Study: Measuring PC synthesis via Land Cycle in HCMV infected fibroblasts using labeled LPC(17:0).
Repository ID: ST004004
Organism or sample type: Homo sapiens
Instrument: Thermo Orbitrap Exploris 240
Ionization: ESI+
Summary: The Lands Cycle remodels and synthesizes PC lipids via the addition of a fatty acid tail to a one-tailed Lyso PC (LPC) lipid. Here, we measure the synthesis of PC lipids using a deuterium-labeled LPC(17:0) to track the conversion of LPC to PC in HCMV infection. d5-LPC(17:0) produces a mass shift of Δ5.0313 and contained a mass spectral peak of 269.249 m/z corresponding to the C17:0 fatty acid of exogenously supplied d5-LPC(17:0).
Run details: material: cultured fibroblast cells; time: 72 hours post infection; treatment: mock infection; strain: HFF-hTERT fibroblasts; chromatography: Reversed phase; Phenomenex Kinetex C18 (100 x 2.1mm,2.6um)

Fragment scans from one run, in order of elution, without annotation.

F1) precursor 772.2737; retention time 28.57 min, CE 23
[80.9480,519], [191.2414,468], [202.0892,1000], [366.9904,401]

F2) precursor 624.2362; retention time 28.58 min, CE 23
[122.0942,542], [127.0203,575], [182.8617,547], [189.8986,599], [228.9654,1000], [409.2185,573]

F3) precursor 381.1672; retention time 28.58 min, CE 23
[88.9780,97], [105.8630,62], [241.7266,63], [381.1668,1000]

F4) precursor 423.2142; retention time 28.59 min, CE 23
[203.0984,98], [228.9665,189], [263.8286,110], [309.0836,102], [335.0088,120], [423.2144,1000]

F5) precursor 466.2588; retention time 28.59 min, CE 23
[69.0636,755], [96.8565,634], [136.8241,663], [143.9491,735], [163.9641,734], [228.9697,867], [238.9391,762], [279.9777,711], [299.9301,1000], [418.3537,664], [419.9195,713]

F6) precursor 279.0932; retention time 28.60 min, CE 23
[95.0464,85], [175.8423,75], [177.9963,70], [228.9667,119], [240.8022,74], [279.0937,1000]

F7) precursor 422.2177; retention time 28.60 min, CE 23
[87.0158,940], [105.0747,936], [106.9407,867], [111.0623,897], [150.0706,942], [239.9316,1000], [379.7949,941]

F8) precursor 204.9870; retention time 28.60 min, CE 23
[66.0318,86], [70.0681,82], [88.9782,130], [173.8584,81], [204.9871,1000]

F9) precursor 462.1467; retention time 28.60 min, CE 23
[272.1522,790], [319.1123,1000], [329.3438,785], [363.7643,842]

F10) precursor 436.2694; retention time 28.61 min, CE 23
[88.1042,934], [88.9782,1000], [100.9432,832], [105.1207,932], [113.0467,941], [165.9694,841], [265.7389,939]

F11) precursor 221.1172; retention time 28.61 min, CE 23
[58.8174,71], [58.8673,65], [60.7538,73], [90.9767,340], [104.1644,76], [108.9048,67], [137.7178,73], [145.6426,77], [221.1172,1000]

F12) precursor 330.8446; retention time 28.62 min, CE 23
[60.0171,584], [80.1075,474], [103.9355,529], [201.0703,606], [202.0895,960], [228.9653,1000]

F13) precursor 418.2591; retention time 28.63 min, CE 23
[53.4750,481], [56.6497,496], [100.0261,446], [129.0874,531], [182.5394,438], [202.0894,1000], [203.4141,450]

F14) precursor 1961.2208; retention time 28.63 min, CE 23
[150.3577,918], [191.8109,838], [243.2099,733], [339.9675,765], [367.9124,767], [380.7378,1000], [425.5909,918], [504.5340,858], [577.7510,857], [579.7748,965], [589.4191,815], [690.2410,865], [1564.3793,967]

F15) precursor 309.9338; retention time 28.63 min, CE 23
[88.9780,1000], [91.0863,705], [106.1432,653], [125.8542,632], [129.0941,779], [141.0038,868], [233.8155,601], [287.9313,701]

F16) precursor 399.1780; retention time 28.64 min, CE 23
[87.9720,23], [228.9689,44], [242.0934,21], [399.1778,1000]

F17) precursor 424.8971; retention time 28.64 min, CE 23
[142.0969,836], [157.1622,1000], [328.3761,850]

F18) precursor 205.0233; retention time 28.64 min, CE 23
[46.9573,56], [88.9782,102], [92.0778,59], [95.0358,63], [167.8424,68], [202.0894,118], [205.0233,1000]

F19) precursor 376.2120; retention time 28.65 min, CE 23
[63.0050,467], [88.9782,632], [116.0019,612], [158.0783,534], [228.9677,1000], [242.2151,475], [373.0149,582]

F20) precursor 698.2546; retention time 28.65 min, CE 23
[202.0894,724], [228.9686,1000], [233.1771,447], [295.1030,900], [320.7532,477], [618.3041,508]

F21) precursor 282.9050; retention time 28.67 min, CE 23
[62.0246,1000]

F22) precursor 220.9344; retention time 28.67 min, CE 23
[51.9836,333], [90.9767,1000], [113.9041,338]

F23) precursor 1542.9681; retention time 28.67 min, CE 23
[228.9578,852], [228.9735,1000], [472.8499,290], [553.1198,334], [575.2568,319], [672.9822,344], [1062.2611,333], [1279.4203,316]

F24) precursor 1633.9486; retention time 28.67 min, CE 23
[166.2523,597], [176.8215,642], [202.0892,1000], [319.7848,727], [421.6401,579], [679.9709,604], [1060.9662,649], [1115.9757,834]

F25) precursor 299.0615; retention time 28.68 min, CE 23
[62.0935,590], [93.9028,589], [169.0212,528], [225.1287,607], [299.0623,1000]

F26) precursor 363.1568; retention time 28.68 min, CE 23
[75.0396,158], [97.9940,167], [127.0878,178], [135.9682,163], [143.0524,156], [203.0850,1000], [215.9148,160], [228.9706,231], [233.0551,201], [244.0795,153], [279.1949,185], [293.1934,151], [294.8796,216], [363.1550,792]

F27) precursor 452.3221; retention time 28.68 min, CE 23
[50.0794,480], [53.9065,550], [86.9048,497], [127.0725,477], [137.9404,465], [152.9618,531], [191.9116,506], [202.0894,1000], [440.3872,574]

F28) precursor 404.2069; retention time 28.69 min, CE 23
[62.9519,547], [65.0252,530], [65.0635,534], [67.0548,401], [88.9783,546], [202.0893,1000], [250.9153,513]

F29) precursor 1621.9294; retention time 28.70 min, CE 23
[202.0893,1000], [256.4352,506], [309.5753,530], [574.3702,498], [951.7087,520], [1323.1366,588], [1361.4073,640]

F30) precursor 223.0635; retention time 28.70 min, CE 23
[85.8742,204], [111.9421,188], [132.8896,189], [223.0639,1000]
